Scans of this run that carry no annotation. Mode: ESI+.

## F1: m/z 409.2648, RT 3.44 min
116.969 50; 134.983 36; 149.026 37; 195.037 473; 215.001 180; 217.021 136; 349.036 29; 349.239 999; 349.270 57; 367.259 235; 373.356 30; 391.003 61

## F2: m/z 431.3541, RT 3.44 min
116.967 219; 134.981 47; 151.076 202; 152.989 31; 166.095 21; 195.036 693; 237.083 999; 237.113 21; 349.243 258; 367.253 40; 390.263 33; 413.348 67; 431.352 312

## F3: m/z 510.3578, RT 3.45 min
137.063 24; 137.132 120; 151.154 101; 153.056 136; 171.133 135; 175.109 54; 183.063 139; 184.074 126; 209.119 803; 217.123 266; 369.333 198; 433.331 743; 433.361 128; 459.340 242; 469.363 89; 492.333 137; 510.358 999

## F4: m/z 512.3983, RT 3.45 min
57.075 90; 69.075 62; 81.079 80; 113.134 95; 153.050 110; 217.024 44; 391.982 118; 415.354 182; 435.347 248; 461.360 255; 471.186 258; 495.345 198; 495.367 66; 512.393 999

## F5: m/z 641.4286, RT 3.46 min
116.967 51; 195.037 409; 219.174 999; 371.048 182; 429.355 195; 537.242 355; 581.260 57; 581.357 114

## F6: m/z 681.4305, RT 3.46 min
133.088 26; 184.082 20; 201.044 50; 416.377 31; 427.008 166; 464.346 32; 469.371 32; 469.396 78; 486.385 66; 487.335 66; 487.396 999; 603.026 107; 621.039 372; 621.219 37; 621.291 28; 646.476 48; 652.416 29; 672.979 45; 681.423 714

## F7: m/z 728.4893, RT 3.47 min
184.070 133; 184.088 19; 195.033 16; 419.695 8; 534.336 45; 587.423 19; 667.220 20; 728.485 999

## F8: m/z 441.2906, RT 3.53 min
98.974 9; 112.989 27; 215.206 13; 305.206 45; 305.220 60; 307.232 422; 325.250 140; 363.250 82; 381.269 377; 381.299 101; 423.350 230; 441.289 999

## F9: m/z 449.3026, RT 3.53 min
59.066 49; 116.968 53; 195.036 149; 255.004 12; 343.017 42; 348.258 147; 348.282 42; 371.084 14; 372.989 43; 389.253 133; 408.278 178; 408.290 45; 431.037 62; 449.296 999

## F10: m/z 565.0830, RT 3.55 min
116.969 33; 195.036 266; 268.950 36; 310.997 45; 329.008 165; 353.046 42; 371.055 999; 565.083 88

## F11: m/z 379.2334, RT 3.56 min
119.069 126; 121.030 47; 143.152 69; 149.024 965; 154.935 54; 195.041 20; 196.946 40; 214.949 84; 214.963 42; 236.133 44; 249.074 44; 249.085 68; 251.081 510; 258.968 23; 296.189 248; 308.160 550; 319.191 26; 338.246 132; 379.239 999

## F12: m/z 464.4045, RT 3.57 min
97.104 24; 125.060 45; 138.068 38; 165.091 999; 167.072 21; 171.113 21; 177.091 69; 195.040 101; 204.113 46; 223.061 92; 326.071 29; 338.350 59; 341.018 29; 386.348 79; 404.367 132; 418.374 180; 423.255 49; 429.099 75; 429.373 296; 446.347 68; 446.382 308; 447.387 76

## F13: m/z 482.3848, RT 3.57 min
93.070 52; 95.091 21; 99.044 32; 137.132 25; 163.150 160; 176.091 22; 193.197 30; 226.119 65; 289.288 222; 307.302 999; 350.348 112; 465.361 211

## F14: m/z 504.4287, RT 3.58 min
59.067 33; 116.968 142; 134.978 24; 164.083 50; 165.091 72; 195.035 999; 428.363 604; 446.354 31; 446.378 292; 486.370 29; 504.429 240

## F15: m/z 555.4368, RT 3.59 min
59.065 420; 59.074 237; 116.971 91; 173.062 111; 195.033 131; 267.000 229; 371.096 216; 391.004 453; 391.288 500; 393.264 56; 431.993 117; 437.192 117; 451.292 99; 451.312 318; 451.341 119; 481.206 123; 495.226 603; 495.296 999; 520.409 256; 553.688 198; 555.440 441

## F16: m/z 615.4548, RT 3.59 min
195.034 133; 217.012 140; 421.090 312; 481.234 83; 495.239 127; 533.236 88; 553.275 90; 555.191 179; 555.243 486; 556.181 179; 556.203 224; 571.177 136; 606.943 281; 615.456 999

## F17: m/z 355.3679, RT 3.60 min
59.062 130; 84.084 155; 91.056 162; 217.215 999; 320.301 303

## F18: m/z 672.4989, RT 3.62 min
171.104 46; 184.072 45; 195.037 122; 227.128 145; 381.234 183; 399.238 249; 467.372 185; 477.981 94; 478.379 21; 478.400 21; 483.365 199; 531.412 128; 612.081 47; 612.315 59; 614.160 47; 618.014 36; 637.459 158; 637.487 92; 654.164 61; 655.284 163; 655.485 98; 672.507 999

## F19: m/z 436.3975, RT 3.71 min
113.135 72; 149.021 457; 152.073 145; 195.037 558; 195.125 247; 242.148 137; 251.061 80; 279.160 84; 306.972 118; 314.044 119; 335.225 123; 337.246 93; 353.217 95; 376.257 612; 391.282 308; 395.205 100; 395.327 134; 401.347 101; 418.372 249; 419.282 103; 419.377 999; 436.393 237

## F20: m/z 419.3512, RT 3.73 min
71.089 15; 123.082 13; 131.093 14; 145.101 29; 147.119 29; 149.023 62; 149.094 41; 153.055 64; 153.090 138; 167.068 55; 314.982 124; 336.992 22; 337.241 250; 378.271 53; 383.348 47; 384.320 36; 384.332 24; 401.341 61; 401.361 24; 401.380 85; 402.343 125; 419.352 999

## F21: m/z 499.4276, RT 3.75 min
59.065 999; 59.077 397; 179.001 77; 195.038 160; 217.021 338; 235.096 176; 305.203 200; 387.259 113; 439.293 401; 469.369 497; 481.313 126; 497.776 384; 499.421 726

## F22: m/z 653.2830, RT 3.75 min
116.968 18; 541.161 253; 549.147 40; 557.182 40; 580.278 41; 597.220 539; 615.163 56; 636.331 28; 653.285 999

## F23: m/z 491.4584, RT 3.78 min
59.062 80; 133.102 24; 195.038 329; 210.186 638; 227.208 167; 285.156 70; 375.291 121; 409.228 126; 431.172 259; 431.203 144; 449.218 221; 473.316 437; 473.340 91; 474.424 136; 491.455 999

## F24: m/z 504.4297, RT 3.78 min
59.065 35; 116.970 68; 164.083 41; 165.092 157; 195.035 271; 421.247 21; 428.362 334; 441.336 21; 444.361 21; 446.374 999; 469.389 32; 504.429 327

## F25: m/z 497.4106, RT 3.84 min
59.064 308; 125.060 31; 137.135 31; 153.053 64; 156.074 53; 319.331 47; 335.331 85; 364.322 30; 380.363 41; 391.349 94; 409.365 77; 420.357 290; 423.371 256; 433.352 121; 437.350 99; 444.356 45; 451.377 208; 462.366 491; 469.379 60; 469.398 34; 479.363 162; 497.410 999

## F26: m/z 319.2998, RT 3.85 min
59.063 19; 240.983 150; 319.301 999

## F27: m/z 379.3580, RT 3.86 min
57.077 64; 71.090 39; 71.100 13; 73.065 13; 85.103 36; 97.102 31; 99.045 112; 101.060 47; 111.081 55; 121.025 34; 143.152 46; 149.024 441; 154.933 87; 195.034 54; 214.950 23; 249.086 110; 258.938 25; 261.148 56; 277.256 39; 289.284 92; 300.990 13; 379.358 999

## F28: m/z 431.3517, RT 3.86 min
116.968 225; 134.977 50; 167.070 29; 195.036 594; 237.083 999; 431.354 151

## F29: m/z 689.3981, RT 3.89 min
116.967 78; 195.036 999; 689.402 625

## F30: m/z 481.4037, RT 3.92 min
59.064 726; 165.091 138; 171.046 640; 195.035 355; 199.039 449; 201.053 125; 201.064 222; 213.052 207; 215.076 395; 277.084 114; 282.056 132; 386.353 154; 404.360 354; 420.984 532; 422.372 493; 428.358 365; 446.373 920; 463.320 517; 463.344 200; 464.135 127; 464.382 127; 481.399 999

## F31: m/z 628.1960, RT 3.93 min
73.049 47; 207.030 43; 223.064 271; 241.075 33; 266.999 206; 281.050 214; 297.083 97; 299.058 21; 341.020 161; 355.070 853; 369.927 35; 369.969 30; 371.103 999; 389.111 20; 429.090 152; 434.038 31; 445.122 318; 593.155 72; 628.197 525

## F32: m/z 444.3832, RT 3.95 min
150.091 27; 150.099 10; 151.076 137; 151.095 24; 151.113 6; 163.061 18; 165.095 16; 166.090 37; 178.085 21; 178.100 26; 180.103 13; 426.359 59; 426.377 66; 427.355 50; 444.379 999

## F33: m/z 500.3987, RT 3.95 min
59.070 46; 165.164 77; 207.178 22; 260.135 49; 315.305 53; 333.313 234; 333.328 156; 351.326 235; 395.362 90; 424.348 62; 440.343 158; 483.335 33; 483.354 33; 500.397 999

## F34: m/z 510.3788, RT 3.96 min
69.071 35; 153.060 498; 184.072 115; 195.104 30; 196.037 30; 417.333 86; 417.371 389; 431.364 132; 433.329 999; 450.000 135; 450.207 135; 459.331 45; 459.376 136; 469.380 199

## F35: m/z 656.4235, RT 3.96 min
116.969 100; 165.089 69; 195.036 693; 217.016 117; 403.355 129; 403.374 46; 418.336 106; 427.352 98; 427.394 41; 431.349 65; 444.389 246; 445.364 294; 445.395 50; 446.122 48; 461.327 87; 462.325 473; 462.396 545; 515.418 84; 609.381 115; 620.398 61; 638.166 43; 656.422 999

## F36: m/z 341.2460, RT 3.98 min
55.060 66; 69.073 50; 81.082 54; 93.097 29; 95.086 174; 119.085 98; 152.060 74; 153.183 111; 165.088 511; 165.101 115; 187.112 82; 189.169 164; 203.114 85; 205.125 802; 247.057 117; 259.061 48; 299.261 460; 324.320 54; 341.241 999

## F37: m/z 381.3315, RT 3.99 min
81.077 33; 172.946 32; 222.124 55; 363.256 70; 363.328 247; 381.334 999

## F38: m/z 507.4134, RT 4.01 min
59.061 375; 116.969 59; 195.039 999; 411.142 198; 429.077 471; 507.416 317

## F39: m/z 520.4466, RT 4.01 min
59.069 79; 116.970 107; 117.972 31; 130.156 32; 134.992 33; 165.093 24; 195.036 999; 196.040 210; 399.361 34; 403.367 46; 445.364 136; 445.379 24; 460.356 73; 461.345 110; 462.389 126; 462.413 53; 462.435 37; 502.356 53; 502.383 51; 520.445 450

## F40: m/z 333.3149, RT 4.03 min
83.090 55; 116.970 66; 119.086 50; 161.136 116; 189.164 42; 333.318 999

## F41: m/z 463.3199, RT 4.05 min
139.074 57; 151.075 48; 165.091 60; 165.110 32; 166.084 67; 167.092 70; 178.101 31; 189.091 32; 195.040 29; 203.106 125; 204.112 92; 217.120 30; 403.366 37; 404.358 83; 418.376 28; 427.359 29; 428.365 197; 443.973 29; 445.337 68; 445.387 999; 446.369 85; 463.315 566

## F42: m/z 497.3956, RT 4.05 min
59.066 261; 111.081 51; 184.073 66; 217.070 24; 308.233 86; 480.384 107; 497.388 999

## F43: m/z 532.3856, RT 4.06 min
116.986 132; 123.114 68; 127.147 69; 171.142 320; 233.239 187; 289.288 623; 307.296 428; 325.308 331; 333.305 111; 353.312 230; 370.335 999

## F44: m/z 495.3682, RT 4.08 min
71.091 24; 83.086 26; 121.103 56; 125.066 49; 153.057 72; 153.069 45; 195.034 30; 201.073 34; 217.071 21; 259.052 23; 259.067 62; 301.138 25; 374.958 112; 381.338 108; 399.326 101; 413.265 98; 413.283 29; 433.369 30; 435.353 106; 449.368 31; 477.362 195; 495.364 999

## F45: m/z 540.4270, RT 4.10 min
59.064 29; 165.105 62; 195.029 40; 195.049 40; 281.053 16; 481.396 21; 499.316 64; 505.373 22; 540.431 999

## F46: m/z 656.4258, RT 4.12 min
116.968 105; 166.086 35; 195.036 999; 196.039 41; 309.050 21; 427.358 73; 444.382 305; 445.369 109; 445.403 22; 460.949 26; 462.290 29; 462.393 579; 596.294 37; 656.417 595

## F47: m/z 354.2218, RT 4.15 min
105.072 33; 116.965 78; 232.987 172; 233.980 74; 269.124 106; 270.148 79; 282.130 108; 283.136 27; 285.891 27; 296.156 28; 354.223 999

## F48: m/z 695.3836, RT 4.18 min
59.065 23; 148.013 21; 149.023 26; 501.359 999; 580.523 35; 580.543 101; 695.375 322

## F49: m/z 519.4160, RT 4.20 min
59.063 252; 177.052 188; 195.038 21; 347.296 121; 441.336 35; 458.329 28; 459.347 55; 473.357 25; 501.356 999; 517.729 36; 517.795 22; 519.416 352

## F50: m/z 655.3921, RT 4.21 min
116.969 72; 195.036 999; 237.088 26; 281.244 22; 423.273 34; 461.350 20; 463.347 27; 581.234 23; 582.250 75; 595.230 116; 595.350 23; 614.190 77; 637.284 24; 638.311 180; 655.395 242

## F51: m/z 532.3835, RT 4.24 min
71.088 159; 143.075 452; 177.171 126; 307.299 248; 325.316 170; 352.264 177; 353.302 887; 370.329 999

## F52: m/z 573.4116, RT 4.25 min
59.063 171; 59.073 34; 116.973 79; 195.034 772; 217.022 22; 411.032 59; 513.324 165; 573.411 999

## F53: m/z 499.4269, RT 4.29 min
59.063 475; 59.084 30; 379.283 25; 439.218 50; 481.382 43; 497.668 10; 499.429 999

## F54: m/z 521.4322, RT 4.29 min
59.064 144; 83.087 11; 116.970 26; 165.008 10; 177.052 16; 177.062 10; 178.055 13; 178.101 10; 195.037 93; 197.018 11; 283.070 8; 307.303 89; 317.274 9; 335.299 34; 348.291 14; 377.267 15; 419.356 24; 461.362 63; 463.369 18; 480.219 22; 503.359 197; 521.432 999

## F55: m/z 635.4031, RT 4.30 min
116.968 80; 195.036 999; 232.981 33; 383.299 29; 575.297 224; 635.401 302

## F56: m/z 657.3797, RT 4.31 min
116.968 98; 134.978 27; 195.036 999; 196.040 55; 217.016 46; 415.350 27; 428.359 46; 444.390 34; 445.383 203; 462.389 36; 462.405 30; 463.355 569; 463.393 346; 597.267 30; 597.402 58; 616.178 463; 622.405 28; 639.158 36

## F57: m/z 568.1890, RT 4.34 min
73.052 75; 147.066 140; 175.116 58; 203.114 94; 223.066 164; 237.078 624; 267.006 179; 281.052 965; 355.073 929; 371.100 971; 374.232 127; 445.129 92; 503.107 344; 519.140 999; 527.186 151; 568.191 719

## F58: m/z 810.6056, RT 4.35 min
184.073 169; 498.149 23; 557.166 119; 616.178 994; 625.520 57; 751.444 48; 792.595 36; 810.601 999

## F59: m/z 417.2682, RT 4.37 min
59.060 62; 143.087 48; 149.025 98; 217.015 147; 223.096 239; 259.060 64; 417.271 999

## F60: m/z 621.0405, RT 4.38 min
146.875 28; 232.983 73; 233.003 50; 251.005 30; 324.905 187; 324.927 25; 427.013 884; 445.033 69; 603.028 582; 621.045 999

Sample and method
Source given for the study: Homo sapiens/Rattus norvegicus
Method: QTOF positive mode
Dataset: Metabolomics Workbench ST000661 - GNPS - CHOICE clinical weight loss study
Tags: Metabolomics Workbench, ST000661, MS analysis
MassIVE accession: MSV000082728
